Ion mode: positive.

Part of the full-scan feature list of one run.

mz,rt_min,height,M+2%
551.543,16.45,3.8e1,-
549.512,16.45,2.5e1,-
543.452,16.45,1.7e1,-
469.437,16.45,1.3e1,-
550.540,16.46,4.9e1,-
670.629,16.46,3.1e1,-
424.377,16.46,1.6e1,-
732.746,16.46,1.6e1,-
452.399,16.46,1.3e1,-
366.329,16.46,1.1e1,-
495.481,16.46,1.0e1,-
769.670,16.46,9.9e0,-
615.557,16.46,3.4e1,-
510.505,16.46,2.9e1,-
583.591,16.46,2.9e1,-
685.648,16.46,2.5e1,-
141.986,16.46,1.7e1,-
582.604,16.47,4.8e1,-
661.640,16.47,3.2e1,-
587.530,16.47,2.7e1,-
482.464,16.47,2.3e1,-
749.537,16.47,2.0e1,-
558.506,16.47,2.0e1,-
702.541,16.47,2.0e1,-
635.620,16.48,3.1e1,-
539.532,16.48,2.4e1,-
629.588,16.48,2.4e1,-
527.544,16.48,1.5e1,-
111.523,16.48,1.2e1,-
500.527,16.48,1.1e1,-
650.659,16.49,5.2e1,-
659.619,16.49,3.6e1,-
313.240,16.49,3.5e1,-
601.534,16.49,2.9e1,-
597.614,16.49,2.7e1,-
556.584,16.49,2.4e1,-
498.510,16.49,2.2e1,-
511.501,16.49,1.8e1,-
384.350,16.49,1.4e1,-
761.649,16.49,1.3e1,-
538.538,16.50,4.8e1,-
595.593,16.50,4.4e1,-
146.987,16.50,4.1e1,-
616.579,16.50,3.6e1,-
553.555,16.50,3.5e1,-
690.692,16.50,3.5e1,-
413.274,16.50,2.7e1,-
656.628,16.50,2.5e1,-
508.487,16.50,2.2e1,-
273.172,16.50,1.9e1,-
706.539,16.50,1.6e1,-
579.564,16.51,4.3e1,-
637.644,16.51,3.8e1,-
700.568,16.51,3.7e1,-
524.523,16.51,3.5e1,-
583.603,16.51,2.2e1,-
521.489,16.51,1.9e1,-
632.616,16.51,5.1e1,-
565.562,16.51,3.6e1,-
573.498,16.51,2.7e1,-
510.517,16.51,2.4e1,-
706.733,16.51,2.3e1,-
532.482,16.51,2.1e1,-
100.512,16.51,1.8e1,-
716.703,16.51,1.8e1,-
424.366,16.51,1.4e1,-
145.960,16.51,1.2e1,-
678.680,16.52,4.0e1,-
184.991,16.52,3.3e1,-
611.199,16.52,2.9e1,-
273.179,16.52,2.1e1,-
519.466,16.52,1.9e1,-
749.757,16.52,1.8e1,-
646.629,16.53,4.5e1,-
588.550,16.53,4.3e1,-
591.560,16.53,4.3e1,-
663.642,16.53,3.2e1,-
546.495,16.53,2.8e1,-
525.514,16.53,2.6e1,-
558.514,16.53,2.2e1,-
341.274,16.53,2.0e1,-
149.939,16.53,9.1e0,-
406.339,16.54,5.1e1,-
628.578,16.54,3.3e1,-
357.262,16.54,3.2e1,-
680.711,16.54,2.9e1,-
473.357,16.54,2.4e1,-
570.599,16.54,2.3e1,-
523.510,16.54,2.2e1,-
217.115,16.54,2.0e1,-
598.629,16.54,1.6e1,-
484.490,16.54,1.4e1,-
182.196,16.55,4.8e1,-
595.599,16.55,4.7e1,-
588.562,16.55,4.0e1,-
624.645,16.55,3.9e1,-
690.680,16.55,3.5e1,-
589.551,16.55,3.2e1,-
535.502,16.55,2.8e1,-
443.339,16.55,2.6e1,-
